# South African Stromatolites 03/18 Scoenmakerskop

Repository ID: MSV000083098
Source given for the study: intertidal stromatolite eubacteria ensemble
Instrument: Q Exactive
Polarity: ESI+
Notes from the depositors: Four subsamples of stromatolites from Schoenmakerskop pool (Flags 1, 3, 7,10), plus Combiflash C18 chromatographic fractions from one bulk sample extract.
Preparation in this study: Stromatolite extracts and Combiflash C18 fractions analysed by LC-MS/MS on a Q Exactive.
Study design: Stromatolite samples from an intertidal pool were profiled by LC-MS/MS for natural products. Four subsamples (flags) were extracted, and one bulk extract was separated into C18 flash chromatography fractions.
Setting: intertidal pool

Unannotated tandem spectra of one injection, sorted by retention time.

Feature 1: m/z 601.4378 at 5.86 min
311.190:7 325.206:21 327.221:27 337.205:6 339.223:17 343.217:6 353.239:5 355.215:3 355.254:3 381.268:5 393.270:5 517.392:3 519.410:4 535.404:8 537.420:6 553.414:19 555.430:100 601.432:11

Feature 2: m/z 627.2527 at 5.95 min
453.193:7 467.204:9 477.229:8 494.197:6 503.246:15 505.221:11 506.230:6 523.232:11 531.241:9 533.254:24 539.229:7 540.237:27 549.252:100 559.235:6 567.222:15 577.245:73 609.243:17 627.245:80

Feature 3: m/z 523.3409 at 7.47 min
142.939:59 377.454:2 464.670:2 523.340:100

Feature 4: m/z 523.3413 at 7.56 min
79.060:1 91.906:2 142.939:56 159.817:1 189.845:1 279.326:2 308.268:2 324.872:2 328.221:2 416.120:2 441.126:3 518.918:2 523.341:100

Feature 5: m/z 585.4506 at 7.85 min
81.070:17 91.054:8 93.070:14 95.086:21 107.086:8 109.102:11 119.086:9 121.101:18 131.085:6 133.101:13 135.117:8 147.117:14 159.117:10 173.132:10 309.243:8 335.258:6 567.444:7 585.442:100

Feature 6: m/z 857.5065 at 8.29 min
95.086:3 109.101:4 125.092:4 313.273:6 319.225:34 347.860:4 353.266:4 393.263:14 498.010:4 631.492:100 857.511:7

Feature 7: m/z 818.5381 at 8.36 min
123.044:3 235.133:2 253.144:10 341.305:16 575.432:9 592.528:100 607.457:4 818.546:11

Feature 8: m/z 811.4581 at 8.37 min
91.903:11 95.081:6 96.949:6 144.142:5 309.789:7 347.222:12 397.839:6 429.824:6 561.512:7 585.450:100 811.447:34

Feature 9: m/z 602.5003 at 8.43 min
81.070:11 83.086:8 85.029:11 91.906:5 95.086:14 97.101:11 102.055:5 109.101:10 111.081:5 324.363:16 336.363:10 354.374:100 372.384:94 396.385:9 414.396:6 498.416:6 534.436:22 602.492:56

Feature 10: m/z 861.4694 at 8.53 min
84.008:2 91.902:5 91.907:4 116.073:2 198.967:3 270.987:11 288.996:3 301.212:3 329.028:16 353.894:3 450.272:3 470.276:3 583.252:40 605.239:17 861.479:100

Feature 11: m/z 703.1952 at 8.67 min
260.852:5 483.221:7 484.227:9 565.141:14 595.151:14 601.165:9 611.149:13 621.134:9 639.144:20 671.170:100 703.197:40

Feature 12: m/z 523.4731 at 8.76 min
81.070:27 83.086:22 85.101:19 91.903:8 95.086:46 97.101:11 109.101:24 111.117:10 111.126:4 123.117:11 211.206:12 239.237:6 394.876:4 487.544:5 523.477:100
